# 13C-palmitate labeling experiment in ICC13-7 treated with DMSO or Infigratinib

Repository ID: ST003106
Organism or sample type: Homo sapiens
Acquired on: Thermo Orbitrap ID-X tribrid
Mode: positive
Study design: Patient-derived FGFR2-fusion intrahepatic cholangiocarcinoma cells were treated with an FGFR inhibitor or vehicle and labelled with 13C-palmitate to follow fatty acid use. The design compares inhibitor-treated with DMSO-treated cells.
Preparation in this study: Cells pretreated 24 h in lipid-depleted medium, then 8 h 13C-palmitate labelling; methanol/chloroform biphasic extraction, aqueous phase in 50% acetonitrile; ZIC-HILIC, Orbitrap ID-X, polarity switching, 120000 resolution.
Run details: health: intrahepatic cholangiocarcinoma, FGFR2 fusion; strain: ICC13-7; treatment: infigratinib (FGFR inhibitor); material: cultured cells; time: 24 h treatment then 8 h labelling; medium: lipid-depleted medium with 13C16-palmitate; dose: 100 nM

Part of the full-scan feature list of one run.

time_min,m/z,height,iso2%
11.25,413.164,2.5e4,-
11.25,413.184,2.1e4,-
11.25,423.209,1.8e4,-
11.25,415.216,1.5e4,-
11.25,419.216,1.4e4,-
11.25,401.122,1.1e4,-
11.25,427.136,8.5e3,-
11.25,431.151,8.5e3,-
11.25,412.168,7.5e3,-
11.25,401.206,7.4e3,-
11.25,424.192,7.3e3,-
11.25,425.206,7.1e3,-
11.25,427.167,6.0e3,-
11.25,428.175,5.9e3,-
11.25,405.101,3.9e3,-
11.25,411.203,3.8e3,-
11.25,255.101,3.5e3,-
11.25,406.146,1.8e3,-
11.25,377.143,7.4e2,-
11.25,342.044,6.3e2,-
11.33,406.128,4.7e5,5
11.33,434.180,3.2e5,2
11.33,408.135,1.4e5,22
11.33,429.201,5.1e4,12
11.33,402.191,2.8e4,-
11.33,413.140,1.1e4,-
11.33,425.190,4.6e3,-
11.33,415.253,3.3e3,-
11.33,433.138,2.8e3,-
11.33,272.127,1.2e3,-
11.41,424.138,4.4e4,-
11.41,426.145,1.5e4,28
11.41,410.167,8.8e3,-
11.41,401.177,7.7e3,-
11.49,418.210,8.8e3,-
11.49,420.047,3.6e3,-
11.49,406.120,3.2e3,-
11.49,422.043,2.1e3,-
11.58,401.214,4.5e4,35
11.58,403.230,2.2e4,-
11.58,417.246,2.7e3,-
11.58,343.006,6.6e2,-
11.58,345.003,6.0e2,-
11.66,404.112,7.6e3,-
11.66,422.123,5.7e3,-
11.66,410.177,4.4e3,-
11.66,436.030,2.3e3,-
11.75,408.143,3.8e5,-
11.75,430.125,1.5e4,-
11.75,430.230,6.6e3,-
11.75,414.212,4.2e3,-
11.83,410.150,1.1e5,22
11.83,405.635,6.9e4,-
11.83,258.110,1.6e4,-
11.83,408.149,1.2e4,-
11.83,202.078,9.7e2,-
11.91,406.137,1.4e4,-
11.91,285.047,1.5e3,-
11.91,394.947,9.3e2,-
11.91,287.044,8.1e2,-
11.99,401.159,5.4e4,-
11.99,411.162,2.6e4,-
11.99,412.166,2.1e4,-
11.99,338.050,9.8e3,-
11.99,340.047,7.6e3,-
11.99,336.053,4.9e3,-
11.99,342.044,3.1e3,-
11.99,283.050,8.8e2,-
11.99,396.944,8.3e2,-
11.99,344.041,7.2e2,-
12.07,437.188,8.9e3,-
12.07,414.065,4.2e3,-
12.14,405.093,1.7e4,-
12.22,405.209,9.8e4,8
12.22,404.168,3.9e4,-
12.22,413.089,2.8e4,-
12.22,405.107,1.7e4,-
12.22,433.201,1.4e4,-
12.22,439.065,1.3e4,-
12.22,401.183,1.1e4,-
12.22,369.158,1.0e4,4
12.22,400.144,7.4e3,-
12.22,414.178,7.3e3,-
12.22,351.147,6.6e3,4
12.22,429.181,3.3e3,-
12.22,387.168,2.5e3,-
12.22,383.173,1.6e3,-
12.22,280.092,1.1e3,-
12.22,365.107,9.9e2,-
12.22,383.129,6.4e2,-
12.22,288.075,5.9e2,-
12.30,427.161,1.8e6,3
12.30,409.150,4.2e5,5
12.30,422.205,1.5e5,3
12.30,405.134,8.2e4,-
12.30,428.160,5.6e4,-
12.30,403.195,5.5e4,59
12.30,418.155,4.9e4,-
12.30,436.221,3.3e4,-
12.30,419.088,3.2e4,-
12.30,410.150,2.9e4,63
12.30,425.139,2.5e4,34
12.30,432.170,2.4e4,-
12.30,419.150,2.3e4,-
12.30,425.184,2.2e4,13
12.30,432.226,1.8e4,-
12.30,413.083,1.6e4,-
12.30,430.247,1.5e4,-
12.30,423.205,1.4e4,-
12.30,417.158,1.0e4,-
12.30,416.373,9.5e3,-
12.30,423.110,8.8e3,-
12.30,421.147,8.6e3,-
12.30,407.173,8.3e3,47
12.30,419.144,8.2e3,-
12.30,400.244,7.0e3,-
12.30,426.184,6.8e3,110
12.30,401.214,5.9e3,-
12.30,429.122,5.2e3,-
12.30,387.124,3.8e3,26
12.30,423.275,3.8e3,-
12.30,421.054,3.8e3,-
12.30,420.226,3.3e3,-
12.30,401.121,3.1e3,-
12.30,365.163,2.1e3,-
12.30,369.113,1.9e3,35
12.30,379.123,6.1e2,-
12.37,404.195,2.5e5,5
12.37,434.150,5.0e4,-
12.37,413.184,3.9e4,6
12.37,427.165,1.9e4,-
12.37,408.135,1.4e4,-
12.37,418.210,1.3e4,-
12.37,409.135,1.2e4,-
12.37,402.210,1.1e4,-
12.37,413.139,9.5e3,44
12.37,418.161,7.7e3,-
12.37,422.161,7.5e3,-
12.37,409.189,5.6e3,-
12.37,411.111,5.1e3,-
12.37,439.160,4.9e3,-
12.37,405.141,4.2e3,-
12.37,408.156,3.6e3,-
12.37,425.194,3.4e3,-
12.37,391.159,7.3e2,-
12.45,434.144,9.0e5,-
12.45,413.165,2.0e5,2
12.45,430.191,1.6e5,3
12.45,422.136,1.3e5,3
12.45,401.150,1.0e5,-
12.45,436.150,7.1e4,-
12.45,405.101,4.7e4,-
12.45,436.140,3.6e4,-
12.45,427.180,3.3e4,-
12.45,412.168,2.8e4,40
12.45,429.195,2.6e4,30
12.45,401.158,1.5e4,-
12.45,404.105,1.2e4,-
12.45,417.154,1.0e4,-
12.45,426.246,8.6e3,-
12.45,432.220,7.7e3,-
12.45,419.133,6.7e3,-
12.45,412.181,6.3e3,-
12.45,431.150,6.0e3,-
12.45,426.096,5.3e3,-
12.45,424.662,5.2e3,-
12.45,432.153,5.2e3,-
12.45,417.134,4.9e3,-
12.45,402.187,2.9e3,-
12.45,410.099,2.7e3,-
12.45,416.220,1.7e3,-
12.53,412.113,4.1e5,-
12.53,420.128,1.8e5,-
12.53,420.099,1.3e5,-
12.53,401.095,7.3e4,-
12.53,414.077,1.6e4,-
12.53,437.101,1.3e4,-
12.53,400.098,1.3e4,-
12.53,422.124,1.0e4,-
12.53,415.130,1.0e4,-
12.53,423.172,6.8e3,-
12.53,434.205,6.7e3,-
12.53,395.154,5.8e3,4
12.53,436.342,5.5e3,-
12.53,406.099,5.2e3,-
12.53,413.214,4.6e3,-
12.53,402.145,4.0e3,-
12.53,377.143,3.8e3,-
12.53,404.095,3.6e3,-
12.53,430.265,2.8e3,-
12.53,394.158,8.0e2,-
12.61,428.037,5.5e4,-
12.61,436.085,6.2e3,-
12.61,417.065,3.1e3,-
12.69,435.121,7.0e4,8
12.69,404.112,1.3e4,-
12.69,418.074,1.1e4,-
12.69,434.076,1.1e3,-
12.76,407.096,8.3e3,-
12.76,406.032,8.0e3,-
12.76,415.040,7.6e3,-
12.76,413.129,5.7e3,-
12.76,417.078,3.6e3,-
12.76,412.022,3.4e3,-
12.76,438.019,2.7e3,-
12.76,415.081,2.7e3,-
12.76,411.026,2.5e3,-
12.84,431.119,7.8e6,1
12.84,439.105,1.3e6,-
12.84,438.109,2.3e5,-
12.84,412.113,2.2e5,12
12.84,420.099,1.1e5,-
12.84,415.109,7.3e4,-
12.84,419.036,4.7e4,45
12.84,401.063,3.5e4,-
12.84,432.116,3.3e4,-
12.84,417.116,2.7e4,-
12.84,436.121,2.5e4,-
12.84,403.070,2.2e4,18
12.84,419.103,2.2e4,-
12.84,435.128,2.2e4,20
12.84,406.000,2.1e4,-
12.84,404.036,2.0e4,-
12.84,400.109,2.0e4,-
12.84,421.043,2.0e4,11
12.84,407.106,1.7e4,20
12.84,427.052,1.6e4,-
12.84,418.119,1.5e4,-
12.84,416.120,1.4e4,-
12.84,216.063,1.3e4,-
12.84,427.151,1.0e4,-
12.84,418.110,9.6e3,-
12.84,401.112,9.5e3,-
12.84,419.122,9.0e3,-
12.84,430.109,8.5e3,-
12.84,428.135,7.5e3,-
12.84,409.087,6.8e3,-
12.84,435.137,6.2e3,-
12.84,410.124,5.5e3,-
12.84,422.060,5.4e3,-
12.84,418.052,5.3e3,-
12.84,403.116,3.5e3,-
12.84,428.094,3.2e3,-
12.84,413.103,3.1e3,-
12.84,426.018,2.4e3,-
12.91,437.091,2.3e4,-
12.91,433.065,1.8e4,-
12.91,437.135,1.7e4,27
12.91,417.098,1.4e4,34
12.91,407.080,9.8e3,-
12.91,432.069,9.4e3,-
12.91,405.004,8.2e3,-
12.91,436.095,7.7e3,-
12.91,420.034,7.1e3,-
12.91,429.048,6.8e3,-
12.91,419.996,5.4e3,-
12.91,419.080,5.2e3,-
12.91,403.182,4.7e3,-
12.91,405.129,3.9e3,-
12.91,438.342,1.9e3,-
12.91,397.098,1.3e3,-
12.91,396.102,6.2e2,-
12.91,399.105,5.7e2,-
12.99,405.198,1.6e4,-
12.99,405.055,3.2e3,-
12.99,415.102,2.5e3,-
13.06,426.154,2.3e4,-
13.06,428.161,9.0e3,-
13.06,431.053,2.3e3,-
13.06,431.248,1.8e3,-
13.14,418.155,7.5e3,-
13.14,426.241,3.0e3,-
13.14,435.023,1.7e3,-
13.14,274.069,6.9e2,-
13.22,407.115,3.9e4,-
13.22,435.031,1.3e4,-
13.22,421.111,1.1e4,-
13.22,406.119,8.9e3,-
13.22,402.057,7.7e3,-
13.22,419.086,7.7e3,-
13.22,418.146,5.7e3,-
13.22,418.090,5.2e3,-
13.22,433.111,3.3e3,-
13.22,400.133,2.4e3,-
13.22,434.035,2.2e3,-
13.22,417.957,1.5e3,-
13.22,419.177,1.1e3,-
13.29,409.104,2.5e4,39
13.29,428.176,2.1e4,-
13.29,432.013,1.7e4,-
13.29,436.028,1.1e4,-
13.29,410.031,1.0e4,-
13.29,431.017,9.7e3,-
13.29,429.131,7.4e3,-
13.29,431.099,6.1e3,-
13.29,409.035,5.0e3,-
13.29,438.172,3.7e3,-
13.29,433.201,3.2e3,-
13.29,406.069,3.0e3,-
13.29,416.069,2.8e3,-
13.29,416.177,1.6e3,-
13.29,408.253,1.4e3,-
13.29,439.382,1.3e3,-
13.29,202.078,8.9e2,-
13.29,388.006,8.0e2,-
13.37,406.128,2.2e5,29
13.37,427.106,1.3e5,3
13.37,437.143,7.5e4,-
13.37,419.132,7.1e4,-
13.37,420.163,4.6e4,10
13.37,436.146,4.0e4,21
13.37,418.136,3.3e4,25
13.37,404.178,2.3e4,-
13.37,405.086,2.2e4,-
13.37,418.127,2.0e4,-
13.37,430.127,1.8e4,-
13.37,414.114,1.8e4,-
13.37,410.141,1.5e4,-
13.37,412.107,1.1e4,-
13.37,432.220,1.1e4,-
13.37,436.117,1.0e4,-
13.37,418.146,9.7e3,-
13.37,413.616,9.7e3,-
13.37,417.139,6.5e3,-
13.37,409.988,5.7e3,-
13.37,423.119,5.3e3,-
13.37,435.150,5.0e3,-
13.37,428.106,5.0e3,-
13.37,432.142,4.9e3,-
13.37,434.092,4.3e3,-
13.37,423.097,4.2e3,-
13.37,405.095,4.1e3,-
13.37,423.127,3.1e3,-
13.37,403.140,2.9e3,-
13.37,411.120,2.8e3,-
13.37,426.113,2.2e3,-
13.37,402.040,2.2e3,-
13.37,417.150,2.2e3,-
13.37,435.107,1.8e3,-
13.37,439.160,1.3e3,-
13.45,431.073,3.9e5,2
13.45,425.071,8.5e3,-
13.45,428.149,8.1e3,-
13.45,308.064,7.1e3,-
13.45,432.070,4.4e3,-
13.45,409.214,2.0e3,-
13.45,424.209,1.7e3,-
13.45,417.143,1.4e3,-
13.45,417.045,1.3e3,-
13.45,391.159,9.7e2,-
13.45,404.131,8.3e2,-
13.53,405.010,2.1e5,2
13.53,422.036,7.6e4,-
13.53,426.991,2.7e4,-
13.53,438.131,1.5e4,-
13.53,404.082,3.7e3,-
13.53,377.143,3.5e3,-
13.53,401.248,1.2e3,-
13.60,414.161,9.2e3,-
13.60,405.016,6.9e3,-
13.60,437.224,4.6e3,-
13.60,415.088,2.9e3,-
13.60,410.099,2.4e3,-
13.68,405.068,6.7e4,-
13.68,424.076,6.1e4,-
13.68,433.056,2.9e4,-
13.68,403.095,2.2e4,-
13.68,431.065,1.9e4,-
13.68,400.147,1.6e4,-
13.68,413.054,1.5e4,-
13.68,415.046,1.4e4,-
13.68,402.098,9.2e3,-
13.68,427.099,8.8e3,-
13.68,402.103,6.7e3,-
13.68,415.122,6.0e3,-
13.68,429.091,4.5e3,-
13.68,414.980,4.0e3,-
13.68,212.043,3.8e3,-
13.68,411.042,3.5e3,-
13.68,421.106,3.0e3,-
13.68,414.187,2.7e3,-
13.68,286.022,1.0e3,-
13.76,423.079,3.4e6,1
13.76,417.091,2.2e5,2
13.76,406.039,5.8e4,4
13.76,406.104,5.3e4,-
13.76,401.061,5.0e4,-
13.76,439.073,2.3e4,-
13.76,434.142,2.0e4,-
13.76,420.120,1.9e4,-
13.76,424.115,1.5e4,-
13.76,405.022,1.4e4,-
13.76,437.065,1.3e4,-
13.76,414.025,1.2e4,-
13.76,427.045,1.1e4,-
13.76,414.076,9.1e3,-
13.76,428.021,7.7e3,-
13.76,400.084,6.1e3,-
13.76,407.017,4.8e3,-
13.76,414.033,4.5e3,-
